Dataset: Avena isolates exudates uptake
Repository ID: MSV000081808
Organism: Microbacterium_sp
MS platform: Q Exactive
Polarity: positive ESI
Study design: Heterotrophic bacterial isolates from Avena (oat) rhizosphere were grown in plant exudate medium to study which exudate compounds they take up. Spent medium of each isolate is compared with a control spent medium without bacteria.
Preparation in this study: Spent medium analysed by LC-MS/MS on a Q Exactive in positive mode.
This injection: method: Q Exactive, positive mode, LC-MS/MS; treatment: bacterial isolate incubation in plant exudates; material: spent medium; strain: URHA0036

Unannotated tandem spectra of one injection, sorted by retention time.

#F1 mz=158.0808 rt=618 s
strong (>30%): 140.071 130.087 128.071 114.055 112.076 100.076 76.929 74.932 58.066
medium (5-30%): 131.082 88.076 83.050 70.066 56.051

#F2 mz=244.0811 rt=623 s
strong (>30%): 226.071 130.050 97.029
medium (5-30%): 244.081 180.066 142.050 84.045
weak (<5%): 212.851 152.071 70.066

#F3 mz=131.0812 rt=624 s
strong (>30%): 131.082 102.056 88.040 85.077 84.045 56.051
medium (5-30%): 114.056 86.061 85.029 72.069 70.066 68.050 60.045 58.066

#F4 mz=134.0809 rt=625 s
strong (>30%): 134.081 88.076
medium (5-30%): 89.060 71.050 70.066
weak (<5%): 123.997 116.071 105.070 89.080 74.932 73.029 60.045 57.035

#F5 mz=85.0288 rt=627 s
strong (>30%): 85.029
medium (5-30%): 57.035 56.050
weak (<5%): 55.019 53.003

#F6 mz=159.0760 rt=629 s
strong (>30%): 131.082
medium (5-30%): 159.077 114.055 102.056 88.040 85.077 76.929 58.066
weak (<5%): 113.072 112.077 100.076 87.092 56.051

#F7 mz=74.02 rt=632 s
strong (>30%): 56.051 53.301 52.815

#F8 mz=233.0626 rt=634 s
strong (>30%): 233.064 144.994
medium (5-30%): 112.074
weak (<5%): 188.815 139.043

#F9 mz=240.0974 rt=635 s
strong (>30%): 240.098 194.092
medium (5-30%): 222.087 212.104 166.098 95.061 60.045
weak (<5%): 223.092 163.168 145.129 145.118 96.942 52.911

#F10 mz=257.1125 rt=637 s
strong (>30%): 257.114
medium (5-30%): 239.103 124.040
weak (<5%): 197.092 153.860 125.044 114.050 106.110

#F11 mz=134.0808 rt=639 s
strong (>30%): 74.061
medium (5-30%): 134.081 88.076 70.066 56.050
weak (<5%): 116.071

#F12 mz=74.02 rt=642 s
strong (>30%): 56.050
medium (5-30%): 57.858 56.333

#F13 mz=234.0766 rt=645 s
strong (>30%): 234.077 144.993 112.074
weak (<5%): 216.792 163.004 147.001 132.979 132.918 132.836 88.023

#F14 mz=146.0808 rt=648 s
strong (>30%): 146.081 128.071 100.076 82.066
medium (5-30%): 118.050 100.040 88.040 86.061 70.030 60.045 55.055
weak (<5%): 101.080 87.045 83.069

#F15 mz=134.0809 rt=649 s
strong (>30%): 74.061
medium (5-30%): 134.081 88.076
weak (<5%): 116.071 98.061 91.055 89.060 88.022 70.066 56.050

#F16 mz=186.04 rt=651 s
strong (>30%): 186.038 88.022
medium (5-30%): 83.086

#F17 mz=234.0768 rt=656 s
strong (>30%): 234.077 174.076 144.993
medium (5-30%): 112.074
weak (<5%): 163.920 155.035 150.110 148.952 78.915

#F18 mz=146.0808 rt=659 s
strong (>30%): 146.081 128.071 100.076 82.066
medium (5-30%): 86.061 55.055
weak (<5%): 112.886 60.056 60.045

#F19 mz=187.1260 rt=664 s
strong (>30%): 187.126 128.071 88.022
medium (5-30%): 142.086 83.086
weak (<5%): 157.061 130.939 105.049 104.993 72.050

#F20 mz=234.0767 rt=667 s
strong (>30%): 234.077 174.077 144.993
medium (5-30%): 112.074
weak (<5%): 212.836 175.080 82.013

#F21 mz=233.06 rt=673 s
strong (>30%): 233.063 174.076 144.993 112.074
weak (<5%): 219.111 132.066

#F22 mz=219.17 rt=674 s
strong (>30%): 116.071
medium (5-30%): 98.061
weak (<5%): 104.108 65.984

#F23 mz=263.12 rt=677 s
strong (>30%): 263.124
medium (5-30%): 231.098 189.087 104.993
weak (<5%): 249.260 198.991 147.076

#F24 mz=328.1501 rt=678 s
strong (>30%): 328.151 227.103 98.985
medium (5-30%): 174.993 114.056
weak (<5%): 210.124 183.113 149.894 144.853 61.004

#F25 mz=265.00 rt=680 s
strong (>30%): 241.988 223.977
medium (5-30%): 256.004 191.768 175.180 174.208

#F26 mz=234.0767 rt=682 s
strong (>30%): 234.078 144.993
medium (5-30%): 174.076 112.074
weak (<5%): 152.958 89.963 72.082 64.024

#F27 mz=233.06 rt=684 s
strong (>30%): 233.064 174.076 144.993
medium (5-30%): 112.074
weak (<5%): 184.996 114.055 103.039 61.016

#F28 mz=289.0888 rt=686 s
strong (>30%): 289.090 126.067
medium (5-30%): 127.037
weak (<5%): 226.208 207.028

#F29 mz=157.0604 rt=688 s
strong (>30%): 157.061 111.056
medium (5-30%): 139.051 116.972
weak (<5%): 137.068 134.997 98.976

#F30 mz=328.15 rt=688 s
strong (>30%): 328.151 227.103 98.985
medium (5-30%): 286.141 228.107 210.124 196.072 185.093 183.114 174.993 114.056
weak (<5%): 282.144 238.119 168.067

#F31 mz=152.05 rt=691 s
strong (>30%): 152.048
medium (5-30%): 59.074 58.066
weak (<5%): 134.061 121.900 111.909 56.001 51.963

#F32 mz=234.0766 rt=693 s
strong (>30%): 234.077 144.993
medium (5-30%): 112.074
weak (<5%): 153.848 125.129 59.977

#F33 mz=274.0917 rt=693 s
strong (>30%): 238.071 130.050 97.029
medium (5-30%): 274.094 256.082 226.071 154.050 142.050 127.039 109.029 84.045
weak (<5%): 234.078 192.066 164.868

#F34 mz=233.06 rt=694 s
strong (>30%): 233.063 144.993
medium (5-30%): 226.871 174.076 112.074 93.871
weak (<5%): 215.929

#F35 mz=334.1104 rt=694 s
strong (>30%): 334.111 275.074
medium (5-30%): 193.086 102.884
weak (<5%): 61.934

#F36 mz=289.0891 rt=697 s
strong (>30%): 289.088 186.113 126.067
medium (5-30%): 127.037
weak (<5%): 127.070 91.013 75.067

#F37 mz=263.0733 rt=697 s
strong (>30%): 263.075 104.993
medium (5-30%): 231.098
weak (<5%): 189.089 157.948 114.047

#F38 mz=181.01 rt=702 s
strong (>30%): 134.997 116.986 98.976
medium (5-30%): 162.998 140.002 132.988 120.988 104.993 62.983
weak (<5%): 181.009 158.013 136.075 120.154 59.048

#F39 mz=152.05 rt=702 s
strong (>30%): 152.048
medium (5-30%): 59.074 58.066
weak (<5%): 134.060 126.851

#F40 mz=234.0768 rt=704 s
strong (>30%): 234.077 144.993
medium (5-30%): 112.074
weak (<5%): 154.931 132.128

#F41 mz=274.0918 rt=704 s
strong (>30%): 238.072 130.050 97.029
medium (5-30%): 274.092 256.082 237.083 226.071 144.993 142.050
weak (<5%): 213.865 132.916 111.847 95.895 88.861

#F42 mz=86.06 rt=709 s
strong (>30%): 69.034
medium (5-30%): 86.061 68.050 53.003
weak (<5%): 70.038

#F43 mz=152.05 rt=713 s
strong (>30%): 152.047
medium (5-30%): 59.074 58.066
weak (<5%): 134.060 76.020

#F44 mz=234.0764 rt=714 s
strong (>30%): 234.077 144.993
medium (5-30%): 112.074
weak (<5%): 230.885 228.802 131.110

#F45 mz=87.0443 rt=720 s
strong (>30%): 87.045 69.034
medium (5-30%): 70.038 53.003
weak (<5%): 68.050

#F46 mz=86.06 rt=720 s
strong (>30%): 69.034
medium (5-30%): 86.061 68.050 53.003

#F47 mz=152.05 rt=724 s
strong (>30%): 152.047
medium (5-30%): 59.074 58.066
weak (<5%): 98.963 69.979

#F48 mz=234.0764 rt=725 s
strong (>30%): 234.077 144.993 112.074
weak (<5%): 83.975

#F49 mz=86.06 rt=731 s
strong (>30%): 86.061 69.034
medium (5-30%): 68.050 53.003

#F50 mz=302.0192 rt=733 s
strong (>30%): 112.100
medium (5-30%): 302.021 243.006 229.998 174.009 157.007 132.946 114.936 99.949 90.948 72.938 71.930 70.066
weak (<5%): 261.019

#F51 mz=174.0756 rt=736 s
strong (>30%): 128.071 114.055
medium (5-30%): 174.076 158.081 112.076 98.985 86.061

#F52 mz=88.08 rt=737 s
strong (>30%): 88.076
medium (5-30%): 70.066
weak (<5%): 72.045 70.038

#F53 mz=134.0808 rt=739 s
strong (>30%): 134.081 98.061 71.050
medium (5-30%): 117.055 116.071 99.045 70.066 56.050 55.019
weak (<5%): 55.055

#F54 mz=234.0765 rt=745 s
strong (>30%): 234.077 144.993 112.074
medium (5-30%): 155.817 118.062 102.056 88.022 78.012
weak (<5%): 55.948

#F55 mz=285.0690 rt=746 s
strong (>30%): 285.070
medium (5-30%): 257.074
weak (<5%): 239.064 152.032

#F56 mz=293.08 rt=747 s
strong (>30%): 276.107 258.097 182.082 111.045
medium (5-30%): 149.852 135.868 75.061

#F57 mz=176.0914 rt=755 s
strong (>30%): 176.092 140.071 116.071 98.061 87.045
medium (5-30%): 158.082 149.024 98.985 90.056 71.050
weak (<5%): 141.074 132.066 93.934 88.040

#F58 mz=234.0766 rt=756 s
strong (>30%): 234.077 144.993
medium (5-30%): 212.837 206.900 206.147 118.062 112.074
weak (<5%): 203.236 174.796 149.935 106.984 62.037 58.967

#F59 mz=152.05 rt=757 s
strong (>30%): 152.048
medium (5-30%): 59.074 58.066

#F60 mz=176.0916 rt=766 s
strong (>30%): 176.092 140.071 116.071 98.061 87.045
medium (5-30%): 149.023 90.056
weak (<5%): 117.075 99.064 98.985

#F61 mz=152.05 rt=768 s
strong (>30%): 152.048
medium (5-30%): 59.074 58.066
weak (<5%): 147.831 55.977

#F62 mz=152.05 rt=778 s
strong (>30%): 152.048
medium (5-30%): 59.074 58.066

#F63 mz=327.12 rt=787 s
strong (>30%): 327.116 174.992 98.985
medium (5-30%): 309.105 208.057
weak (<5%): 274.974 268.305 101.855 92.864 75.028 65.073 58.933

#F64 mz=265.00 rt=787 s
strong (>30%): 265.004 241.987 223.977
medium (5-30%): 256.004 248.113 227.882 181.217 134.067 60.069

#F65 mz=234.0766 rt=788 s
strong (>30%): 234.077 144.993 112.074
weak (<5%): 173.045 88.023 65.000 61.003

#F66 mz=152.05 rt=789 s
strong (>30%): 152.048 59.074
medium (5-30%): 58.066
weak (<5%): 134.060 61.932

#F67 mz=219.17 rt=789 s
strong (>30%): 200.056 181.921 124.038 77.004

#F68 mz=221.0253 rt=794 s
strong (>30%): 160.994 117.988
medium (5-30%): 105.004 87.978 62.983
weak (<5%): 221.025 158.013 142.983 116.987 101.016 98.976

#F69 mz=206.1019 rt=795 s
strong (>30%): 206.103
medium (5-30%): 188.092 170.081 152.071 122.060 110.060
weak (<5%): 149.024 140.071 134.060 124.076 116.053 114.055 80.050 60.045

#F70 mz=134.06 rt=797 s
strong (>30%): 74.025 61.041
medium (5-30%): 117.030
weak (<5%): 134.062 99.020 98.061

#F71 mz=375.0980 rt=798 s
strong (>30%): 199.044 83.022
medium (5-30%): 161.053 139.012
weak (<5%): 324.351 67.094

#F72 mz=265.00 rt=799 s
strong (>30%): 265.003 241.988 223.976
medium (5-30%): 256.003 130.050 120.898

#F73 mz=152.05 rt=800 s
strong (>30%): 152.048
medium (5-30%): 59.074 58.066
weak (<5%): 139.175 137.909 124.076 109.970 67.981 62.963

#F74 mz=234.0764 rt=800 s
strong (>30%): 234.078 144.993
medium (5-30%): 112.074
weak (<5%): 69.973

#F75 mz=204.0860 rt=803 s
strong (>30%): 204.087 158.082 114.055
medium (5-30%): 149.024 103.040 102.055 70.066
weak (<5%): 159.085 130.050 85.029 56.051

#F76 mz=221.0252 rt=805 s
strong (>30%): 160.994 117.988
medium (5-30%): 105.004 87.978
weak (<5%): 221.026 142.983 62.983

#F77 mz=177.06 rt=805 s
strong (>30%): 61.041
medium (5-30%): 134.056 117.030 74.025
weak (<5%): 149.023 88.022

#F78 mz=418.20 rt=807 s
strong (>30%): 418.205 221.026 160.994
medium (5-30%): 359.032 197.104 143.935 115.087
weak (<5%): 322.042 206.883 61.063

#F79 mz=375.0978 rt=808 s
strong (>30%): 199.044 83.022
medium (5-30%): 356.165 139.012
weak (<5%): 271.768 247.032 175.218 54.988

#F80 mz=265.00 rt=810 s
strong (>30%): 265.003 241.987 223.977
medium (5-30%): 256.002 183.046 169.867
weak (<5%): 63.999

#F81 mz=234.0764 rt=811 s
strong (>30%): 234.077 144.993
medium (5-30%): 112.074
weak (<5%): 212.838 159.193 155.073 88.022

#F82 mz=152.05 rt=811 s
strong (>30%): 152.047
medium (5-30%): 59.074 58.066
weak (<5%): 134.061 131.054 128.917 74.089 53.011

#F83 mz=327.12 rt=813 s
strong (>30%): 327.116 174.992 98.985
medium (5-30%): 251.000 200.093
weak (<5%): 230.977 140.868 77.093

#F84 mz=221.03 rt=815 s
strong (>30%): 160.994 117.988
medium (5-30%): 221.026 105.004 87.978
weak (<5%): 98.976 62.983

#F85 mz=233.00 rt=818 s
strong (>30%): 144.993 62.983
medium (5-30%): 189.014 112.074
weak (<5%): 212.839 55.997

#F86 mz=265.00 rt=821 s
strong (>30%): 265.004 241.988 223.977
medium (5-30%): 256.004
weak (<5%): 180.106 87.074 72.932

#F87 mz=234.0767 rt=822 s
strong (>30%): 234.077 144.993
medium (5-30%): 112.074 62.983
weak (<5%): 105.947 90.025 86.061

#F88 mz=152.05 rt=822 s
strong (>30%): 152.048
medium (5-30%): 59.074 58.066
weak (<5%): 134.061

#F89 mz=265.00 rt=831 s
strong (>30%): 241.988 223.977
medium (5-30%): 256.003 135.916

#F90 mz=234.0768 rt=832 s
strong (>30%): 234.077 144.993
medium (5-30%): 112.074
weak (<5%): 212.843 152.054 128.954 102.012 76.003 66.069

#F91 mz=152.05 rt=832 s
strong (>30%): 152.047
medium (5-30%): 59.074 58.066
weak (<5%): 134.060 89.060
